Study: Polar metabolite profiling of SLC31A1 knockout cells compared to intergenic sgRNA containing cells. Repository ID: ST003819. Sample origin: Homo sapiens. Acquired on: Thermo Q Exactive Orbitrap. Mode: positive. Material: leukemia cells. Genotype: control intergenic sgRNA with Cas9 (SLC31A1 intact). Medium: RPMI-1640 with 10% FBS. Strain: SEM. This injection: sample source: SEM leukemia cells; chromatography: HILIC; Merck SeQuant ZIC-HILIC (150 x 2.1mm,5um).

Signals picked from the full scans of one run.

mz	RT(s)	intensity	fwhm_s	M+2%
212.043	616	1.3e5	6	-
153.051	616	1.1e5	392	-
217.107	616	1.0e5	36	-
226.038	616	1.0e5	20	-
136.062	617	4.8e5	13	-
296.064	617	3.3e5	13	-
405.009	617	2.7e5	13	-
244.048	617	2.3e5	20	-
148.066	617	1.6e5	24	-
111.055	617	1.5e5	28	-
420.331	617	1.5e5	102	-
225.123	617	1.1e5	81	-
147.169	617	1.0e5	22	-
138.055	618	9.0e5	12	-
263.087	618	7.8e5	17	-
630.070	618	6.9e5	12	-
205.082	618	3.9e5	12	-
270.044	618	3.5e5	17	-
652.052	618	2.6e5	13	-
72.044	618	1.9e5	22	-
252.048	618	1.7e5	22	-
212.012	618	1.7e5	48	-
422.035	618	1.6e5	12	-
234.149	618	1.2e5	23	-
189.087	618	1.0e5	17	-
200.055	619	2.5e5	59	-
117.066	619	1.6e5	30	-
165.114	619	1.6e5	44	-
426.990	619	1.3e5	12	-
166.077	620	3.8e5	13	-
86.096	620	3.2e5	22	-
757.086	620	2.7e5	12	-
324.058	620	2.5e5	12	-
625.114	620	1.7e5	12	-
773.150	620	1.6e5	8	-
172.061	620	1.5e5	53	-
149.060	620	1.2e5	19	-
646.041	620	1.2e5	8	-
167.045	621	2.5e5	10	-
207.124	621	1.8e5	109	-
295.057	621	1.8e5	73	-
124.041	621	1.7e5	3	-
615.152	621	1.6e5	12	-
195.088	621	1.5e5	12	-
213.160	621	1.5e5	37	-
163.075	621	1.4e5	51	-
89.079	621	1.1e5	71	-
320.108	621	1.1e5	10	-
185.056	623	9.8e5	9	-
245.077	623	5.7e5	12	-
167.068	623	2.2e5	17	-
227.102	623	1.0e5	102	-
146.980	624	5.4e5	57	-
215.066	624	2.3e5	14	-
232.081	624	2.1e5	53	-
365.206	624	2.1e5	196	-
139.050	624	2.0e5	108	-
166.097	624	1.3e5	113	-
170.045	624	1.3e5	55	-
178.071	624	1.1e5	36	-
235.056	625	1.7e5	19	-
215.055	626	2.7e5	13	-
276.119	627	4.3e5	22	-
212.056	627	2.4e5	23	-
174.998	627	1.6e5	13	-
255.047	627	1.0e5	7	-
233.066	628	2.6e5	13	-
255.008	628	2.0e5	17	-
105.074	628	1.9e5	251	-
347.097	628	1.4e5	12	-
262.151	628	1.3e5	12	-
222.051	628	1.3e5	8	-
282.058	628	1.1e5	26	-
255.064	628	1.1e5	6	-
242.066	630	2.8e5	23	-
257.077	630	2.5e5	13	-
218.066	630	2.2e5	49	-
233.077	630	1.8e5	34	-
134.118	631	9.4e5	17	-
224.076	631	2.0e5	20	-
99.055	631	1.2e5	270	-
297.060	631	1.1e5	12	-
74.060	631	1.1e5	178	-
248.076	632	8.0e5	10	-
277.139	632	2.3e5	10	-
307.063	632	2.0e5	14	-
289.053	632	1.8e5	16	-
365.068	632	1.7e5	19	-
194.045	632	1.2e5	21	-
868.135	632	1.1e5	10	-
210.061	633	5.0e5	15	-
192.050	633	4.7e5	15	-
191.066	633	2.6e5	19	-
264.071	633	2.2e5	29	-
272.076	633	2.0e5	34	-
174.040	633	1.2e5	14	-
148.066	633	1.2e5	13	-
263.013	633	1.1e5	9	-
332.097	633	1.1e5	13	-
312.092	633	1.1e5	10	-
